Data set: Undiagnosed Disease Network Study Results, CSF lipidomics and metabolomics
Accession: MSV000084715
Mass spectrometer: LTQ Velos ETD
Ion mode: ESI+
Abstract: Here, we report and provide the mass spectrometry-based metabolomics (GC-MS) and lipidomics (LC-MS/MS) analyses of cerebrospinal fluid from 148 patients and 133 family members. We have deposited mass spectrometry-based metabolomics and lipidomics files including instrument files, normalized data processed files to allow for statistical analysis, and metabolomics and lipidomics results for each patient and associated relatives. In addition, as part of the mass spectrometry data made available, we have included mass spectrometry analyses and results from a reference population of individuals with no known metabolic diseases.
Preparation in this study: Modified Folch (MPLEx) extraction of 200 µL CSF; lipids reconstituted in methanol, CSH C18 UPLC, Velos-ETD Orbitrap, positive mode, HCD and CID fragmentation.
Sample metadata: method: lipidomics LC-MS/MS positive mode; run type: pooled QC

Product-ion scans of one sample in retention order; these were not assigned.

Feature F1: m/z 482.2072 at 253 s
440.086 = 104
464.338 = 160
465.195 = 999

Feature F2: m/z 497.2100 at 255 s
97.005 = 181
149.037 = 60
167.047 = 76
189.032 = 199
197.058 = 488
241.063 = 136
245.095 = 999
301.157 = 352
370.187 = 54
391.108 = 66
401.210 = 532
419.221 = 151
440.133 = 62
447.171 = 117

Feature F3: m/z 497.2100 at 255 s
197.018 = 128
401.210 = 439
419.172 = 999
440.162 = 60
441.138 = 92
447.134 = 240
465.156 = 583
479.181 = 257

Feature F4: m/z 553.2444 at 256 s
493.218 = 45
495.168 = 999
535.289 = 74
544.666 = 54
553.237 = 134

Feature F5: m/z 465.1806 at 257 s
331.118 = 42
387.187 = 636
409.138 = 777
433.159 = 999

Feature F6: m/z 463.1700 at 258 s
275.009 = 106
351.040 = 198
407.103 = 999
463.166 = 276

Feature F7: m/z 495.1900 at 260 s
369.184 = 131
439.093 = 999
439.863 = 44

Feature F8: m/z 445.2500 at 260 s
123.123 = 71
164.009 = 100
195.112 = 82
221.206 = 115
241.013 = 92
253.162 = 87
254.193 = 128
255.228 = 87
259.151 = 73
269.083 = 94
287.193 = 100
295.350 = 138
307.218 = 74
313.340 = 144
315.148 = 102
325.207 = 88
327.348 = 95
333.289 = 95
341.388 = 114
347.031 = 120
350.129 = 77
359.280 = 72
367.227 = 95
382.194 = 141
385.259 = 336
387.176 = 326
397.360 = 72
399.943 = 118
401.826 = 122
409.276 = 308
415.395 = 113
417.445 = 98
426.491 = 202
427.291 = 999
428.302 = 554
429.158 = 881

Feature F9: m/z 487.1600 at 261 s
434.401 = 112
439.948 = 999
469.313 = 140
476.381 = 138
482.006 = 425

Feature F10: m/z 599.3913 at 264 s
159.027 = 42
184.139 = 287
216.102 = 619
298.190 = 999
302.178 = 255
385.261 = 704
416.217 = 350
467.337 = 557
499.296 = 339
538.342 = 43
539.256 = 46
581.430 = 41
599.387 = 558

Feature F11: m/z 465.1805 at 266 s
387.206 = 627
409.121 = 297
433.147 = 999

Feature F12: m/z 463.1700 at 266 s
275.008 = 110
351.040 = 213
407.103 = 999
463.165 = 227

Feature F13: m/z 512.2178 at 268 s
466.242 = 104
467.225 = 370
494.272 = 58
495.264 = 999

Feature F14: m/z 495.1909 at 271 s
369.246 = 132
439.161 = 999

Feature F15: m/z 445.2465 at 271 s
132.839 = 87
137.065 = 86
195.138 = 51
197.141 = 41
209.181 = 71
211.167 = 45
255.134 = 44
263.067 = 119
267.059 = 42
313.277 = 99
321.348 = 89
327.201 = 94
333.120 = 104
340.294 = 73
357.273 = 88
363.086 = 88
368.253 = 200
371.348 = 127
379.303 = 41
385.215 = 344
385.854 = 95
386.944 = 300
387.670 = 81
389.192 = 232
403.085 = 74
407.420 = 140
410.316 = 80
413.116 = 52
417.195 = 152
427.394 = 999
428.323 = 100
429.126 = 407
436.802 = 50
439.043 = 63

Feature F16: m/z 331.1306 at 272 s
101.023 = 49
175.010 = 770
181.040 = 66
227.031 = 107
231.081 = 474
275.063 = 999
313.326 = 85

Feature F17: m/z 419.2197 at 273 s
189.032 = 217
245.094 = 999
301.157 = 203

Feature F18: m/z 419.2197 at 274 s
245.064 = 364
301.118 = 999
363.076 = 107

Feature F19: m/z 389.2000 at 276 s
332.135 = 268
333.136 = 999
389.199 = 305

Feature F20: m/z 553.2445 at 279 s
423.315 = 50
481.688 = 77
493.258 = 201
495.186 = 999
500.609 = 56
535.307 = 213
536.277 = 49
544.046 = 53
544.931 = 408
547.493 = 45

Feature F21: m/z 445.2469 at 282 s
125.167 = 66
173.098 = 62
183.216 = 265
206.153 = 80
213.212 = 167
220.268 = 147
221.121 = 350
227.205 = 99
241.750 = 189
269.146 = 176
273.053 = 112
282.998 = 173
305.183 = 272
307.221 = 70
323.079 = 145
329.230 = 108
331.142 = 125
333.312 = 556
347.110 = 365
358.318 = 81
370.280 = 88
371.327 = 97
383.299 = 107
384.435 = 101
385.267 = 395
386.330 = 99
387.324 = 714
389.167 = 344
397.145 = 142
399.391 = 236
413.353 = 116
417.753 = 149
427.299 = 992
428.315 = 951
429.116 = 999
436.038 = 89

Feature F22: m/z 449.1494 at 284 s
147.117 = 48
260.993 = 393
337.024 = 574
354.191 = 138
392.147 = 59
393.087 = 999
449.149 = 524

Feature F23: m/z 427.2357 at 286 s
129.040 = 70
183.154 = 52
185.070 = 473
195.052 = 67
197.077 = 71
203.138 = 157
209.147 = 155
223.075 = 56
237.020 = 69
239.078 = 86
251.044 = 65
255.043 = 65
267.109 = 76
269.203 = 467
282.319 = 59
283.139 = 51
287.288 = 61
295.099 = 138
297.219 = 225
315.203 = 584
317.132 = 55
323.207 = 76
334.797 = 50
339.232 = 136
341.150 = 85
353.240 = 84
367.121 = 270
368.338 = 62
369.183 = 154
381.334 = 162
383.212 = 91
385.218 = 62
386.061 = 57
391.253 = 126
409.126 = 999
410.251 = 376

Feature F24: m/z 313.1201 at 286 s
83.036 = 557
175.005 = 276
227.059 = 71
253.134 = 42
257.076 = 999
267.156 = 44
295.153 = 156

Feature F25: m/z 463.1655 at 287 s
275.020 = 129
351.109 = 61
403.291 = 104
405.162 = 48
406.347 = 49
407.114 = 999
427.308 = 56
445.149 = 291
446.218 = 84
454.807 = 348
457.351 = 73

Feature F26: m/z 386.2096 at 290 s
326.237 = 51
351.205 = 56
368.261 = 159
369.159 = 999

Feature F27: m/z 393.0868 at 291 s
336.996 = 999
375.221 = 44

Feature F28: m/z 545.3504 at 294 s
266.945 = 122
285.051 = 137
295.281 = 110
325.183 = 148
337.262 = 97
339.189 = 123
343.180 = 107
355.196 = 131
357.228 = 357
413.303 = 174
415.398 = 175
429.283 = 106
433.297 = 98
445.339 = 110
449.188 = 110
450.158 = 118
451.091 = 107
459.188 = 192
468.435 = 173
469.328 = 200
471.314 = 133
472.288 = 97
475.135 = 410
485.070 = 590
485.950 = 212
487.180 = 610
489.139 = 656
497.459 = 100
501.200 = 329
503.300 = 98
509.287 = 193
510.292 = 210
513.544 = 153
527.230 = 999
528.251 = 499
536.731 = 228

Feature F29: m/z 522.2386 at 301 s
449.099 = 999
466.054 = 132
504.050 = 82
505.113 = 354

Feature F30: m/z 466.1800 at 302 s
104.107 = 499
184.074 = 999
393.087 = 93
448.283 = 141

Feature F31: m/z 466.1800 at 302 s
104.083 = 153
184.076 = 291
448.324 = 999
449.127 = 945

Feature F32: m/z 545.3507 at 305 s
123.098 = 84
191.144 = 120
238.976 = 92
253.227 = 119
287.138 = 66
299.191 = 114
307.340 = 93
323.338 = 93
339.322 = 79
357.200 = 86
361.053 = 71
371.361 = 141
381.296 = 75
387.285 = 65
415.315 = 112
425.181 = 148
449.134 = 73
450.382 = 149
453.377 = 171
460.145 = 177
461.262 = 80
467.297 = 75
485.351 = 151
487.212 = 318
489.137 = 999
491.193 = 71
492.781 = 78
498.960 = 86
501.388 = 88
509.232 = 204
510.280 = 190
511.322 = 64
526.603 = 73
527.479 = 484
528.388 = 545
539.826 = 321

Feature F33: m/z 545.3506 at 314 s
139.045 = 221
215.106 = 244
244.957 = 48
253.142 = 120
299.691 = 98
303.038 = 113
323.259 = 80
329.273 = 150
341.375 = 87
345.308 = 74
353.314 = 206
357.285 = 158
362.941 = 48
371.196 = 259
373.250 = 190
393.265 = 84
406.279 = 50
407.374 = 364
423.386 = 203
428.986 = 105
433.433 = 185
465.272 = 148
471.233 = 268
481.971 = 238
485.260 = 345
487.149 = 55
489.269 = 523
503.442 = 180
507.156 = 226
513.564 = 168
525.051 = 55
527.291 = 984
528.565 = 113
529.549 = 83
536.420 = 999

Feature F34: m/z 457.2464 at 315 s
156.183 = 837
165.095 = 69
181.216 = 65
195.202 = 68
223.245 = 66
239.166 = 53
251.003 = 519
267.172 = 47
269.124 = 81
283.145 = 47
295.367 = 51
324.224 = 66
325.276 = 152
327.243 = 111
357.207 = 54
369.432 = 48
375.112 = 51
385.138 = 96
393.239 = 159
395.374 = 47
396.275 = 106
397.335 = 328
398.365 = 84
399.362 = 197
401.121 = 50
411.431 = 133
413.315 = 158
416.089 = 72
419.178 = 62
421.417 = 106
422.505 = 51
425.435 = 65
438.368 = 113
439.299 = 999
440.353 = 178
448.854 = 54

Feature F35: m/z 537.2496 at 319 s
181.027 = 97
369.183 = 999
447.171 = 169
479.197 = 49

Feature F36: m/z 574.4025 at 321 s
184.141 = 54
488.306 = 49
497.404 = 91
514.059 = 138
515.129 = 90
516.525 = 102
517.602 = 49
521.337 = 40
527.325 = 43
529.202 = 78
530.295 = 77
531.437 = 57
538.458 = 48
539.381 = 217
555.142 = 40
556.327 = 366
557.313 = 999
565.383 = 98
566.255 = 98

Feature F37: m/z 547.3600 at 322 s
237.205 = 51
255.272 = 46
267.269 = 41
325.264 = 42
355.250 = 56
357.347 = 50
417.226 = 90
421.270 = 65
427.297 = 45
453.232 = 47
459.419 = 127
461.214 = 42
462.303 = 40
473.389 = 47
479.247 = 56
483.396 = 59
487.266 = 813
488.330 = 221
489.336 = 142
491.242 = 58
499.205 = 97
503.284 = 48
511.445 = 104
515.358 = 71
528.490 = 144
529.414 = 878
530.438 = 999
538.421 = 125
541.021 = 114

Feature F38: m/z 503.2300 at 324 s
217.099 = 198
353.189 = 72
371.199 = 17
447.171 = 275
503.233 = 999

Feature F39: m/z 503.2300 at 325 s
217.077 = 129
353.176 = 95
447.148 = 999

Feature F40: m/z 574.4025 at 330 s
169.154 = 57
301.154 = 56
416.104 = 80
432.339 = 46
437.252 = 89
441.236 = 49
458.704 = 50
462.164 = 45
480.875 = 124
485.312 = 42
487.242 = 148
488.375 = 86
497.427 = 181
498.424 = 67
503.142 = 48
511.326 = 59
514.219 = 125
515.088 = 47
516.343 = 75
521.093 = 63
526.829 = 57
528.982 = 88
530.056 = 128
538.330 = 112
539.332 = 402
548.721 = 55
556.087 = 433
557.377 = 999
565.172 = 113
566.030 = 122
